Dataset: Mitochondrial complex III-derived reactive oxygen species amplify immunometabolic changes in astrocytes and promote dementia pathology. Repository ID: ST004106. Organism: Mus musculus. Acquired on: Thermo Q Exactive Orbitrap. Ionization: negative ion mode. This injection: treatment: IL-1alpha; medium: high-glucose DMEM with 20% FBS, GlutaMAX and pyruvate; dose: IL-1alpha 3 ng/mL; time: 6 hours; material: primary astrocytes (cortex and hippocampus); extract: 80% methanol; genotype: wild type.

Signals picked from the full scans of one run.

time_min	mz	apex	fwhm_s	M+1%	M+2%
14.36	586.933	6.0e4	20	-	-
14.36	376.913	4.7e4	13	-	-
14.36	267.900	4.6e4	13	-	-
14.36	349.938	3.3e4	15	-	-
14.36	345.024	3.0e4	6	-	-
14.36	360.923	2.8e4	8	-	-
14.39	246.932	7.3e4	11	-	-
14.39	166.968	4.6e4	13	-	-
14.39	334.870	3.8e4	20	-	-
14.39	198.908	3.0e4	18	-	-
14.39	130.039	2.5e4	77	-	-
14.41	98.967	3.1e5	5	-	-
14.41	136.891	3.0e5	6	-	-
14.41	324.909	1.7e5	14	-	-
14.41	135.895	1.2e5	8	-	-
14.41	624.889	8.1e4	20	23	-
14.41	178.922	7.8e4	14	-	-
14.41	96.965	6.0e4	9	-	-
14.41	96.956	5.9e4	14	-	-
14.41	286.924	5.1e4	10	-	-
14.41	178.978	4.9e4	15	-	-
14.41	299.955	4.3e4	14	-	-
14.41	306.898	4.2e4	10	-	-
14.41	493.945	3.6e4	10	-	-
14.41	145.025	2.2e4	11	-	-
14.43	602.905	2.2e5	18	29	19
14.43	700.881	1.7e5	15	-	-
14.43	342.919	6.6e4	14	-	-
14.43	354.974	5.4e4	9	-	-
14.43	798.852	4.4e4	14	-	-
14.43	274.964	4.3e4	15	-	-
14.43	386.095	3.5e4	14	-	-
14.43	187.025	3.5e4	11	-	-
14.43	434.842	3.4e4	19	-	-
14.43	196.941	3.2e4	24	-	-
14.43	504.928	3.1e4	10	-	-
14.43	553.917	3.0e4	11	-	-
14.43	370.968	2.4e4	9	-	-
14.43	322.967	2.4e4	8	-	-
14.45	402.994	3.5e5	15	11	-
14.45	111.020	3.1e5	313	-	-
14.45	252.960	3.0e5	14	-	-
14.45	282.970	1.8e5	15	21	-
14.45	442.017	1.6e5	17	-	-
14.45	269.950	1.2e5	14	20	-
14.45	722.862	6.5e4	18	-	-
14.45	702.881	3.7e4	15	-	-
14.45	253.462	3.3e4	14	-	-
14.47	137.003	9.4e4	68	-	-
14.47	303.458	8.3e4	15	-	-
14.47	232.883	6.6e4	16	-	-
14.47	270.948	5.3e4	17	-	-
14.47	96.966	4.4e4	41	-	-
14.47	121.040	2.9e4	29	-	-
14.47	284.949	2.6e4	16	-	-
14.47	178.912	2.5e4	6	-	-
14.47	180.066	2.4e4	14	-	-
14.47	136.015	2.3e4	78	-	-
14.49	176.917	2.7e5	13	-	-
14.49	97.959	1.2e5	16	-	-
14.49	178.950	1.1e5	15	-	-
14.49	218.905	1.1e5	14	-	-
14.49	336.858	1.0e5	10	-	-
14.49	254.894	9.2e4	11	-	-
14.49	314.875	8.0e4	11	-	-
14.49	412.849	7.8e4	13	-	-
14.49	259.839	6.7e4	9	-	-
14.49	275.017	5.0e4	34	-	-
14.49	368.968	4.1e4	13	-	-
14.49	143.915	3.6e4	17	-	-
14.49	301.949	3.5e4	14	-	-
14.49	820.825	3.4e4	5	-	-
14.49	238.972	3.4e4	19	-	-
14.49	580.928	3.3e4	8	-	-
14.49	217.948	3.3e4	15	-	-
14.49	163.040	3.2e4	216	-	-
14.49	197.922	2.8e4	9	-	-
14.49	236.883	2.7e4	10	-	-
14.49	181.050	2.3e4	15	-	-
14.51	118.942	8.5e4	18	-	-
14.51	175.937	6.8e4	22	-	-
14.51	276.842	5.8e4	9	-	-
14.51	314.864	5.1e4	8	-	-
14.51	178.964	4.9e4	18	-	-
14.51	701.883	4.6e4	16	-	-
14.51	198.927	4.5e4	13	-	-
14.51	404.043	4.2e4	15	-	-
14.51	161.036	3.7e4	122	-	-
14.51	218.914	3.7e4	14	-	-
14.51	79.957	3.5e4	13	-	-
14.51	414.837	3.4e4	5	-	-
14.51	434.832	3.2e4	8	-	-
14.51	135.020	3.0e4	223	-	-
14.51	217.908	2.8e4	8	-	-
14.51	135.056	2.5e4	22	-	-
14.53	276.927	8.1e4	20	-	-
14.53	298.953	4.0e4	9	-	-
14.53	294.862	3.6e4	16	-	-
14.53	256.236	3.6e4	194	-	-
14.53	127.076	2.4e4	13	-	-
